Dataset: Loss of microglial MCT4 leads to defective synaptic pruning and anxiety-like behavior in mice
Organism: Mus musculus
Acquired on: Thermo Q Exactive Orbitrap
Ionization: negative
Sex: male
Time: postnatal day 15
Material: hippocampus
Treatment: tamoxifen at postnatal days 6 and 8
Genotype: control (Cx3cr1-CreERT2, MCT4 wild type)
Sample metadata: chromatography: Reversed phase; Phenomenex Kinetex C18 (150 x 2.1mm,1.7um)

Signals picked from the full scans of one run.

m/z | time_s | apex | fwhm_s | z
88.002 | 68 | 1.1e4 | 52 | -
81.044 | 68 | 8.0e3 | 45 | -
136.931 | 68 | 7.8e3 | 23 | -
354.061 | 68 | 7.3e3 | 34 | -
216.853 | 68 | 7.1e3 | 32 | -
216.991 | 68 | 5.8e3 | 24 | -
162.066 | 68 | 5.5e3 | 16 | -
202.002 | 68 | 5.2e3 | 34 | -
288.947 | 68 | 4.2e3 | 4 | -
92.032 | 68 | 4.2e3 | 24 | -
193.072 | 68 | 4.1e3 | 3 | -
136.890 | 69 | 3.6e4 | 31 | -
226.948 | 69 | 5.5e3 | 44 | -
146.035 | 69 | 5.1e3 | 33 | -
116.932 | 69 | 5.7e3 | 8 | -
196.894 | 69 | 5.6e3 | 31 | -
162.917 | 69 | 4.8e3 | 5 | -
135.893 | 70 | 1.4e4 | 27 | -
116.923 | 70 | 5.9e3 | 29 | -
140.034 | 70 | 4.7e3 | 14 | -
99.055 | 70 | 4.4e3 | 5 | -
94.040 | 70 | 3.6e3 | 10 | -
214.896 | 71 | 6.3e3 | 44 | -
168.988 | 71 | 5.5e3 | 21 | -
135.030 | 71 | 7.9e3 | 7 | -
118.049 | 71 | 4.7e3 | 17 | -
185.081 | 71 | 4.0e3 | 9 | -
154.974 | 72 | 5.1e3 | 17 | -
238.869 | 72 | 4.5e3 | 6 | -
160.050 | 72 | 3.4e3 | 7 | -
210.958 | 72 | 3.1e4 | 42 | -
232.058 | 72 | 6.0e3 | 12 | -
147.044 | 73 | 1.2e4 | 9 | -
204.063 | 73 | 4.9e3 | 6 | -
215.009 | 73 | 4.8e3 | 4 | -
192.910 | 73 | 8.0e3 | 33 | -
94.982 | 73 | 5.9e3 | 4 | -
116.931 | 73 | 5.8e3 | 9 | -
126.055 | 73 | 4.8e3 | 37 | -
137.046 | 73 | 4.7e3 | 5 | -
